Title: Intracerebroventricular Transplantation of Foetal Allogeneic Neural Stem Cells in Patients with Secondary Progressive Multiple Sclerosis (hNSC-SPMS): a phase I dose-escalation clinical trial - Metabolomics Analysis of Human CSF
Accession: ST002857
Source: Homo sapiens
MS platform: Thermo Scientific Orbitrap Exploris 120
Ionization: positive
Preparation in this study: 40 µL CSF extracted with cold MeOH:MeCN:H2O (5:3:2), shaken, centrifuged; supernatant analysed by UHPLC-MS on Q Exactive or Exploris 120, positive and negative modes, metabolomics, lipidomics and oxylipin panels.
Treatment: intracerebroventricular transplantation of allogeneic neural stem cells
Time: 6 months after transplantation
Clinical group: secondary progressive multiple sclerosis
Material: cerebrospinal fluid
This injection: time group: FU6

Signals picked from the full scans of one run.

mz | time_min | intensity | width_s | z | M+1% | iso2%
119.0294 | 0.18 | 1.3e5 | 3 | - | - | -
101.0600 | 0.18 | 5.4e4 | 2 | - | - | -
215.1278 | 0.18 | 4.6e4 | 7 | - | - | -
113.0295 | 0.19 | 7.8e4 | 4 | - | - | -
101.0118 | 0.20 | 1.1e5 | 4 | - | - | -
112.5198 | 0.21 | 7.8e4 | 6 | - | - | -
201.1121 | 0.21 | 5.0e4 | 32 | - | - | -
113.0293 | 0.21 | 4.3e4 | 2 | - | - | -
119.0294 | 0.22 | 1.1e5 | 2 | - | - | -
114.0167 | 0.22 | 5.2e4 | 6 | - | - | -
134.9726 | 0.22 | 4.4e4 | 12 | - | - | -
143.9589 | 0.22 | 1.4e5 | 2 | - | - | -
98.0162 | 0.23 | 1.1e5 | 4 | - | - | -
101.0117 | 0.24 | 1.2e5 | 4 | - | - | -
119.0294 | 0.25 | 1.2e5 | 2 | - | - | -
595.1557 | 0.25 | 6.3e4 | 22 | - | - | -
249.9572 | 0.25 | 5.5e4 | 29 | - | - | -
355.2844 | 0.25 | 6.1e4 | 36 | - | - | -
113.0294 | 0.25 | 5.2e4 | 3 | - | - | -
74.0601 | 0.26 | 4.5e4 | 9 | - | - | -
119.0294 | 0.27 | 1.1e5 | 1 | - | - | -
113.0295 | 0.27 | 7.5e4 | 2 | - | - | -
78.5002 | 0.27 | 5.1e4 | 5 | - | - | -
89.0022 | 0.27 | 4.9e4 | 1 | - | - | -
311.2217 | 0.29 | 5.0e4 | 28 | - | - | -
78.5003 | 0.29 | 4.7e4 | 3 | - | - | -
181.9958 | 0.29 | 5.8e4 | 7 | - | - | -
356.0696 | 0.29 | 4.6e4 | 2 | - | - | -
112.5197 | 0.30 | 7.3e4 | 4 | - | - | -
73.0647 | 0.30 | 4.4e4 | 7 | - | - | -
119.0293 | 0.30 | 1.1e5 | 2 | - | - | -
143.9590 | 0.30 | 1.4e5 | 5 | - | - | -
101.0118 | 0.31 | 1.1e5 | 7 | - | - | -
110.0602 | 0.31 | 5.3e4 | 20 | - | - | -
143.9590 | 0.32 | 1.4e5 | 4 | - | - | -
119.0294 | 0.32 | 8.3e4 | 1 | - | - | -
255.3755 | 0.33 | 4.9e4 | 6 | - | - | -
78.5002 | 0.33 | 5.0e4 | 4 | - | - | -
119.5280 | 0.34 | 1.5e5 | 15 | - | - | -
204.9668 | 0.34 | 7.8e4 | 19 | - | - | -
87.5057 | 0.34 | 6.7e4 | 8 | - | - | -
298.2458 | 0.34 | 5.0e4 | 26 | - | - | -
224.1281 | 0.34 | 4.9e4 | 31 | - | - | -
149.9559 | 0.35 | 1.0e5 | 14 | - | - | -
112.5198 | 0.35 | 7.1e4 | 9 | - | - | -
113.0295 | 0.35 | 6.5e4 | 2 | - | - | -
92.5036 | 0.36 | 4.5e4 | 9 | - | - | -
275.8889 | 0.36 | 5.8e4 | 18 | - | - | -
119.0295 | 0.38 | 1.1e5 | 4 | - | - | -
69.0698 | 0.38 | 5.3e4 | 14 | - | - | -
115.9642 | 0.38 | 2.9e5 | 20 | - | - | -
227.2006 | 0.38 | 4.8e4 | 26 | - | - | -
171.1014 | 0.38 | 4.4e4 | 2 | - | - | -
143.9590 | 0.39 | 1.3e5 | 6 | - | - | -
186.9926 | 0.39 | 5.7e4 | 25 | - | - | -
114.0915 | 0.39 | 5.1e4 | 30 | - | - | -
184.9609 | 0.39 | 5.0e4 | 18 | - | - | -
303.8838 | 0.39 | 8.8e4 | 24 | - | - | -
90.5074 | 0.41 | 5.5e5 | 2 | - | - | -
98.0162 | 0.41 | 9.9e4 | 8 | - | - | -
161.9696 | 0.44 | 1.1e5 | 14 | - | - | -
88.0232 | 0.44 | 4.7e4 | 16 | - | - | -
74.0601 | 0.45 | 5.3e4 | 8 | - | - | -
87.5058 | 0.45 | 6.9e4 | 6 | - | - | -
269.2475 | 0.45 | 5.4e4 | 24 | - | - | -
78.4999 | 0.45 | 4.6e4 | 4 | - | - | -
101.0117 | 0.46 | 1.1e5 | 4 | - | - | -
656.2267 | 0.47 | 4.8e4 | 10 | - | - | -
153.0910 | 0.48 | 4.4e4 | 15 | - | - | -
100.0141 | 0.49 | 2.7e5 | 7 | - | - | -
113.0295 | 0.49 | 7.5e4 | 3 | - | - | -
105.0164 | 0.49 | 5.4e4 | 5 | - | - | -
114.5258 | 0.49 | 4.6e4 | 7 | - | - | -
143.9590 | 0.49 | 1.2e5 | 6 | - | - | -
112.5197 | 0.50 | 5.5e4 | 4 | - | - | -
90.5071 | 0.51 | 6.2e5 | 3 | - | - | -
160.0055 | 0.51 | 4.6e4 | 8 | - | - | -
167.1067 | 0.51 | 4.5e4 | 14 | - | - | -
78.5004 | 0.51 | 4.9e4 | 5 | - | - | -
98.0162 | 0.52 | 8.5e4 | 3 | - | - | -
87.5046 | 0.52 | 5.2e4 | 12 | - | - | -
119.5174 | 0.53 | 4.9e4 | 17 | - | - | -
73.0648 | 0.53 | 4.4e4 | 7 | - | - | -
119.0295 | 0.54 | 1.0e5 | 2 | - | - | -
87.0442 | 0.54 | 5.7e4 | 21 | - | - | -
257.2668 | 0.54 | 4.6e4 | 1 | - | - | -
158.0029 | 0.55 | 4.2e5 | 4 | - | - | -
159.9621 | 0.55 | 5.8e4 | 27 | - | - | -
90.5071 | 0.55 | 6.6e5 | 2 | - | - | -
98.0161 | 0.55 | 9.0e4 | 2 | - | - | -
87.5058 | 0.55 | 6.3e4 | 5 | - | - | -
101.0103 | 0.56 | 7.8e4 | 6 | - | - | -
112.5194 | 0.56 | 6.6e4 | 2 | - | - | -
120.0270 | 0.56 | 4.8e4 | 15 | - | - | -
101.0118 | 0.56 | 9.6e4 | 7 | - | - | -
156.0655 | 0.56 | 4.8e4 | 14 | - | - | -
390.1113 | 0.56 | 4.5e4 | 5 | - | - | -
181.9958 | 0.57 | 5.2e4 | 4 | - | - | -
75.0997 | 0.57 | 4.8e4 | 1 | - | - | -
153.9485 | 0.57 | 1.8e5 | 1 | - | - | -
